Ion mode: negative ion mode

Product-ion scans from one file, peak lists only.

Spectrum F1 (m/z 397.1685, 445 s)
+ [up to 5%]:
379.1584
++ [5 to 20%]:
397.1686
++++ [over 50%]:
115.9208

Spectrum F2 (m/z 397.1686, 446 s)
++ [5 to 20%]:
298.2469 397.1686
++++ [over 50%]:
297.2436

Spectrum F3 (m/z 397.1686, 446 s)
+ [up to 5%]:
379.1579
++++ [over 50%]:
115.9208

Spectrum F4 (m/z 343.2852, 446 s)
++ [5 to 20%]:
72.9929
++++ [over 50%]:
343.2851

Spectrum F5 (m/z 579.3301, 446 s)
++++ [over 50%]:
579.3302

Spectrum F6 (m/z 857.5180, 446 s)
++++ [over 50%]:
857.5181

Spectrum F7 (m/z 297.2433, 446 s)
+++ [20 to 50%]:
253.2538
++++ [over 50%]:
297.2434

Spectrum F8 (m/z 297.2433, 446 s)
++++ [over 50%]:
297.2434

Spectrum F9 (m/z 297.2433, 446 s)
++++ [over 50%]:
253.2538 297.2436

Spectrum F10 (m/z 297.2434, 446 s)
++++ [over 50%]:
253.2536 297.2434

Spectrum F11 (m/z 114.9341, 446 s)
+++ [20 to 50%]:
113.9262
++++ [over 50%]:
114.9341

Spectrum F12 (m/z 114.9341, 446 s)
+ [up to 5%]:
99.9258
++ [5 to 20%]:
97.9314
++++ [over 50%]:
114.9342

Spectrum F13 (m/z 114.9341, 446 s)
+ [up to 5%]:
99.9259
++ [5 to 20%]:
97.9315
++++ [over 50%]:
114.9342

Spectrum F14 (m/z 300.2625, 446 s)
++ [5 to 20%]:
60.0169
++++ [over 50%]:
59.0136 300.2627

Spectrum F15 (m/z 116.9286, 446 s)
+ [up to 5%]:
100.9260
++ [5 to 20%]:
99.9259
++++ [over 50%]:
116.9287

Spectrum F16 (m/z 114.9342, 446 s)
++ [5 to 20%]:
97.9314
++++ [over 50%]:
114.9341

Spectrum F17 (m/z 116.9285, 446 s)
+ [up to 5%]:
100.9259
+++ [20 to 50%]:
99.9258
++++ [over 50%]:
116.9285

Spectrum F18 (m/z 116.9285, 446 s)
+ [up to 5%]:
100.9261
+++ [20 to 50%]:
99.9259
++++ [over 50%]:
116.9287

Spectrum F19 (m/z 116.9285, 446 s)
+ [up to 5%]:
100.9259
+++ [20 to 50%]:
99.9258
++++ [over 50%]:
116.9287

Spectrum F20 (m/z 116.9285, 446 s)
+ [up to 5%]:
100.9261
+++ [20 to 50%]:
99.9259
++++ [over 50%]:
116.9287

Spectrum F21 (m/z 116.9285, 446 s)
+ [up to 5%]:
100.9259
+++ [20 to 50%]:
99.9258
++++ [over 50%]:
116.9286

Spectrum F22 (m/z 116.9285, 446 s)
+ [up to 5%]:
100.9259
+++ [20 to 50%]:
99.9259
++++ [over 50%]:
116.9287

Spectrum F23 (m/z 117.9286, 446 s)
+ [up to 5%]:
101.9240
+++ [20 to 50%]:
100.9260
++++ [over 50%]:
117.9287

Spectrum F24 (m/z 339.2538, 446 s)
++++ [over 50%]:
295.2644 339.2542

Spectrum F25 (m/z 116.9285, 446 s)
+ [up to 5%]:
100.9259
++ [5 to 20%]:
99.9259
++++ [over 50%]:
116.9287

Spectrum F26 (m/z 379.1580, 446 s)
+ [up to 5%]:
375.1270
++ [5 to 20%]:
115.9207
+++ [20 to 50%]:
99.9258 116.9286
++++ [over 50%]:
379.1584

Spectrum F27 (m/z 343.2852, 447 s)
++++ [over 50%]:
343.2850

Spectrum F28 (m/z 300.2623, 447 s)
+ [up to 5%]:
112.9856 136.8915
++ [5 to 20%]:
99.9258 100.9336 117.9286 134.8946 144.9233
+++ [20 to 50%]:
115.9207 298.2466
++++ [over 50%]:
116.9285 297.2433

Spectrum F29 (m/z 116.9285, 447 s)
+ [up to 5%]:
100.9262
++ [5 to 20%]:
99.9259
++++ [over 50%]:
116.9288

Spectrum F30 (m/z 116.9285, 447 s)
+ [up to 5%]:
100.9258
++ [5 to 20%]:
99.9258
++++ [over 50%]:
116.9287

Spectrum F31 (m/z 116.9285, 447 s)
+ [up to 5%]:
100.9259
++ [5 to 20%]:
99.9258
++++ [over 50%]:
116.9286

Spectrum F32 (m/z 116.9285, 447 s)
+ [up to 5%]:
100.9261
++ [5 to 20%]:
99.9258
++++ [over 50%]:
116.9286

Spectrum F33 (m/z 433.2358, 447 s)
++++ [over 50%]:
433.2355

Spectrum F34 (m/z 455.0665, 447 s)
++++ [over 50%]:
453.0691 455.0663

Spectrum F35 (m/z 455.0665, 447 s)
++++ [over 50%]:
383.1327 419.1075

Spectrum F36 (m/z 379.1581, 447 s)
++ [5 to 20%]:
115.9208
+++ [20 to 50%]:
99.9259 116.9286
++++ [over 50%]:
379.1584

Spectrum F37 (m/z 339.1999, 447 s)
++++ [over 50%]:
339.2000

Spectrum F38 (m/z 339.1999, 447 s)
+ [up to 5%]:
183.0120
++++ [over 50%]:
339.2003

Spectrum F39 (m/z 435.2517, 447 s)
++++ [over 50%]:
435.2516

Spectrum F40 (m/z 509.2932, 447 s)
++++ [over 50%]:
509.2939

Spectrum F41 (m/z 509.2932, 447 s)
+ [up to 5%]:
178.8845
++ [5 to 20%]:
196.8950 281.2488
++++ [over 50%]:
80.9651 509.2932

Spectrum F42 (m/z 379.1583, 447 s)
++ [5 to 20%]:
114.9342 117.9287 299.2592 325.2386
+++ [20 to 50%]:
379.1584
++++ [over 50%]:
115.9208 116.9286

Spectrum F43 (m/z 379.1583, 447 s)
++ [5 to 20%]:
115.9210
+++ [20 to 50%]:
99.9260 116.9288
++++ [over 50%]:
379.1589

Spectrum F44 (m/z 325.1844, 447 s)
+ [up to 5%]:
183.0122 281.2492
++++ [over 50%]:
325.1849

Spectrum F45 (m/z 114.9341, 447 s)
++ [5 to 20%]:
99.9258
+++ [20 to 50%]:
97.9313
++++ [over 50%]:
114.9341

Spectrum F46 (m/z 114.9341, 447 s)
+ [up to 5%]:
99.9259
+++ [20 to 50%]:
97.9314
++++ [over 50%]:
114.9342

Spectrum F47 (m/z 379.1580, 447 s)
+++ [20 to 50%]:
115.9207
++++ [over 50%]:
99.9258 116.9286 379.1584

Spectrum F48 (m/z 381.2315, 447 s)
++++ [over 50%]:
381.2314

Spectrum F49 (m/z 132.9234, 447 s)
++ [5 to 20%]:
132.9233
++++ [over 50%]:
115.9207

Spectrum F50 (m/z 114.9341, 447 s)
++ [5 to 20%]:
97.9314 99.9258
++++ [over 50%]:
114.9341

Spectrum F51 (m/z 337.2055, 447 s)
++++ [over 50%]:
337.2055

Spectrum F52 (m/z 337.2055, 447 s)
+ [up to 5%]:
279.2327
++ [5 to 20%]:
75.0087 96.9602
++++ [over 50%]:
337.2054

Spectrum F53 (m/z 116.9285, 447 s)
+ [up to 5%]:
113.9262
++ [5 to 20%]:
114.9341
++++ [over 50%]:
116.9285

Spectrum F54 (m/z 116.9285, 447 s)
+ [up to 5%]:
100.9261
++ [5 to 20%]:
99.9259
++++ [over 50%]:
116.9287

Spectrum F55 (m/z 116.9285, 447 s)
+ [up to 5%]:
100.9260
++ [5 to 20%]:
99.9258
++++ [over 50%]:
116.9286

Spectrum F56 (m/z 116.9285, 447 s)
+ [up to 5%]:
100.9260
++ [5 to 20%]:
99.9258
++++ [over 50%]:
116.9286

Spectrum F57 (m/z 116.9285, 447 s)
+ [up to 5%]:
100.9261
++ [5 to 20%]:
99.9258
++++ [over 50%]:
116.9287

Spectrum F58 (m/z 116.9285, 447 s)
+ [up to 5%]:
100.9261
++ [5 to 20%]:
99.9259
++++ [over 50%]:
116.9287

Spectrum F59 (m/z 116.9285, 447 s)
+ [up to 5%]:
100.9261
++ [5 to 20%]:
99.9259
++++ [over 50%]:
116.9287

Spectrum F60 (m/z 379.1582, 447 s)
++ [5 to 20%]:
115.9207
+++ [20 to 50%]:
99.9258 116.9285
++++ [over 50%]:
379.1584

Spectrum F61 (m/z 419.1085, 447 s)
++++ [over 50%]:
383.1327

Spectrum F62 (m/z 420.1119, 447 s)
++++ [over 50%]:
352.2875 384.1355

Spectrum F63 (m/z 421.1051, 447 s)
++++ [over 50%]:
96.9603

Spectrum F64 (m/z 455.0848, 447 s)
++++ [over 50%]:
99.9259 115.9207 367.1913

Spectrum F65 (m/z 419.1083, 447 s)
++++ [over 50%]:
383.1320

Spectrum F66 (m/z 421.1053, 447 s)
+++ [20 to 50%]:
279.2328
++++ [over 50%]:
385.1298

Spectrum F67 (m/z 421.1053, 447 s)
++++ [over 50%]:
421.3010

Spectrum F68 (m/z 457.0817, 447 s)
++++ [over 50%]:
117.0194 313.1815

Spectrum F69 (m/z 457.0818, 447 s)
++++ [over 50%]:
117.0194 313.1809

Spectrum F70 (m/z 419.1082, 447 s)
+++ [20 to 50%]:
419.1081
++++ [over 50%]:
383.1320

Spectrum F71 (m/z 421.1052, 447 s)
++++ [over 50%]:
80.9651

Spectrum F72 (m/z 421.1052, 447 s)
++++ [over 50%]:
353.2006 385.1281

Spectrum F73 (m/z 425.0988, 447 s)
++++ [over 50%]:
116.9285 381.2799 387.1264

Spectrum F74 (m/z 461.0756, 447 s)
++ [5 to 20%]:
456.0879 458.0851 461.0757
++++ [over 50%]:
455.0846 457.0818 459.0788
